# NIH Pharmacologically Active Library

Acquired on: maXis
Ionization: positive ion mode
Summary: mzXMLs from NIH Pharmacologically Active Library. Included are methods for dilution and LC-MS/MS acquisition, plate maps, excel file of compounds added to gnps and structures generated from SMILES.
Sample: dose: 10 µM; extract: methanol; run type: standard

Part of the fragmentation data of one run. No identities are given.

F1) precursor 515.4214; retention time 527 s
    89.010		385
    102.998		201
    105.001		518
    115.022		532
    117.017		270
    121.108		187
    123.124		208
    133.031		309
    143.016		999
    144.018		230
    145.011		255
    185.150		216
    259.123		201
    513.404		320

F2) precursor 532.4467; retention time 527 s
    104.999		315
    115.021		236
    122.100		156
    126.878		146
    133.033		274
    143.016		999
    144.022		174
    145.012		166
    161.026		172
    182.107		128
    359.221		151
    376.227		138
    377.243		118
    529.433		123

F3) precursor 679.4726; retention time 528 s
    131.032		446
    199.964		427
    221.140		417
    277.202		466
    365.354		446
    399.135		553
    439.208		815
    449.134		534
    511.276		417
    511.498		456
    632.539		466
    633.906		456
    676.656		611
    677.446		999

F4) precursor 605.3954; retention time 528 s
    94.072		289
    111.118		302
    135.121		263
    157.089		296
    166.128		263
    167.991		263
    441.344		283
    452.777		270
    497.377		263
    537.400		999
    538.397		276
    539.380		270
    601.436		283
    605.392		651

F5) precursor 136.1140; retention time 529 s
    106.060		322
    107.072		451
    108.062		516
    118.046		505
    120.078		601
    121.014		451
    121.087		999
    136.113		440

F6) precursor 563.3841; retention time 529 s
    121.103		116
    271.165		113
    274.143		111
    393.168		101
    451.229		172
    453.210		105
    457.951		128
    532.157		97
    542.528		118
    560.509		124
    561.330		138
    561.391		118
    561.448		111
    563.377		999

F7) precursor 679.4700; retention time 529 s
    97.106		438
    218.129		471
    245.100		363
    397.347		363
    415.335		388
    511.261		413
    551.330		462
    567.329		363
    612.903		421
    676.399		372
    676.481		388
    677.442		916
    677.461		784
    677.478		999

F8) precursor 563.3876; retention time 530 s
    121.099		418
    122.093		336
    146.081		563
    246.848		418
    279.181		500
    327.340		372
    365.092		345
    371.241		363
    399.062		354
    449.215		482
    523.401		445
    558.997		482
    560.367		345
    561.383		999

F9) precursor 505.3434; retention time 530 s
    93.067		872
    95.084		726
    135.119		962
    149.145		799
    169.001		763
    171.114		781
    185.134		726
    208.143		890
    213.172		853
    249.252		817
    266.090		708
    283.236		799
    299.277		999
    379.302		927

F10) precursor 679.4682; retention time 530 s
    107.085		100
    122.104		126
    147.084		135
    150.016		107
    165.099		95
    307.905		100
    383.142		104
    399.372		102
    455.217		97
    543.391		102
    562.744		112
    624.457		109
    677.461		221
    679.459		999

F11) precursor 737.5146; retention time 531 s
    176.154		740
    179.155		649
    222.128		740
    229.132		571
    409.261		714
    505.341		610
    537.383		675
    602.130		597
    641.360		597
    660.360		766
    733.546		623
    734.940		623
    735.231		636
    735.490		999

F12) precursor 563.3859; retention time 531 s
    133.093		363
    181.089		338
    229.189		421
    242.155		347
    259.239		421
    280.290		413
    310.144		413
    405.269		446
    448.085		330
    515.007		380
    560.359		330
    560.415		380
    561.392		999
    561.466		380

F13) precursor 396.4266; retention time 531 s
    93.073		159
    101.988		151
    122.098		166
    136.116		166
    139.114		174
    162.884		197
    181.089		148
    190.158		170
    208.204		193
    279.185		189
    284.293		337
    340.348		325
    341.373		174
    396.422		999

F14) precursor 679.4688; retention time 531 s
    115.157		322
    249.265		186
    327.056		177
    387.224		204
    495.321		218
    537.395		259
    551.312		318
    551.366		177
    567.320		281
    570.310		209
    623.394		182
    624.368		173
    677.451		631
    679.461		999

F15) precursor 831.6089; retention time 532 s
    52.962		595
    150.126		830
    151.125		662
    237.247		539
    276.203		583
    306.252		606
    312.170		606
    495.206		595
    607.355		830
    663.413		628
    719.479		583
    720.441		572
    720.478		999
    775.523		550

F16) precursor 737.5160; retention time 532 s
    107.088		496
    150.090		400
    203.069		355
    222.125		407
    224.161		333
    234.176		341
    316.132		333
    352.879		400
    381.240		511
    669.919		326
    680.412		333
    733.496		333
    735.484		999
    735.988		555

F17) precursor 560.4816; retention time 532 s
    104.999		481
    132.103		505
    220.180		602
    253.170		638
    263.160		554
    403.268		493
    468.971		590
    469.092		530
    473.343		999
    495.255		638
    522.387		566
    541.760		566
    557.447		566
    558.330		493

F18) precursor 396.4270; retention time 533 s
    93.067		396
    95.077		365
    107.088		404
    130.123		388
    130.155		475
    131.085		349
    173.030		357
    283.036		444
    284.298		999
    292.132		396
    301.167		380
    340.357		761
    341.346		452
    364.834		357

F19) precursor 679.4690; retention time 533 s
    136.104		321
    185.080		260
    302.146		272
    375.283		297
    385.249		339
    424.229		321
    445.288		303
    475.290		260
    495.271		412
    567.312		400
    657.761		272
    677.264		266
    677.403		533
    677.450		999

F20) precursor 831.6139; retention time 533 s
    134.071		468
    385.167		422
    467.817		412
    477.224		431
    495.208		559
    533.279		431
    537.396		559
    554.344		495
    600.340		504
    607.319		999
    666.734		458
    720.460		981
    812.551		431
    829.579		431

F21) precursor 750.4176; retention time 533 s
    227.136		164
    251.088		282
    333.066		257
    375.074		232
    388.216		168
    470.313		207
    655.309		218
    680.448		207
    709.380		999
    710.388		717
    711.375		692
    712.373		307
    713.376		218
    731.465		178

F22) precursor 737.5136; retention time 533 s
    154.017		439
    158.963		429
    246.179		383
    260.086		429
    293.119		383
    328.310		467
    375.229		457
    494.325		551
    495.268		411
    679.513		439
    693.605		495
    695.588		392
    735.150		523
    735.495		999

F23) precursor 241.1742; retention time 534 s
    114.906		414
    144.089		584
    154.076		489
    157.080		478
    169.084		468
    170.100		414
    183.092		999
    186.132		510
    193.082		404
    197.112		914
    199.124		446
    202.115		680
    224.132		414
    226.127		531

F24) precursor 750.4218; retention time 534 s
    227.202		102
    262.057		108
    312.314		102
    329.198		92
    487.161		139
    653.301		131
    662.761		91
    694.349		166
    709.378		999
    710.380		564
    711.381		406
    712.361		149
    712.404		181
    713.352		100

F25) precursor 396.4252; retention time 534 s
    128.139		882
    132.097		899
    154.095		749
    159.031		766
    184.898		849
    186.183		749
    198.206		983
    202.151		799
    217.169		849
    262.250		999
    280.256		882
    282.105		766
    361.303		799
    377.301		916

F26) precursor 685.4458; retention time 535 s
    140.085		453
    203.129		376
    213.108		393
    360.029		401
    572.113		418
    621.417		504
    640.867		444
    643.414		401
    644.444		504
    660.120		427
    664.751		435
    682.547		504
    683.421		999
    683.467		401

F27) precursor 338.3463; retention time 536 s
    109.103		639
    111.118		720
    124.078		999
    126.102		672
    128.110		753
    128.956		704
    129.989		720
    130.118		655
    131.119		786
    149.138		672
    198.215		672
    217.146		655
    234.090		655
    303.306		770

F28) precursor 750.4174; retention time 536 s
    96.888		76
    180.123		87
    333.068		81
    387.203		96
    693.352		92
    694.362		225
    695.351		109
    696.350		153
    709.382		999
    710.381		455
    711.383		475
    712.389		309
    713.378		87
    748.535		114

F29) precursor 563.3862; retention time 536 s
    87.054		809
    110.982		658
    129.987		556
    158.963		999
    185.150		632
    226.962		569
    295.950		594
    433.275		531
    508.672		544
    532.314		556
    560.707		658
    561.355		809
    561.392		986
    561.461		658

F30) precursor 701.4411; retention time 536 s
    226.949		492
    227.193		348
    251.230		371
    281.064		401
    360.872		447
    467.300		401
    497.286		462
    629.077		356
    645.368		999
    651.888		356
    656.057		386
    669.934		379
    670.893		371
    698.978		401
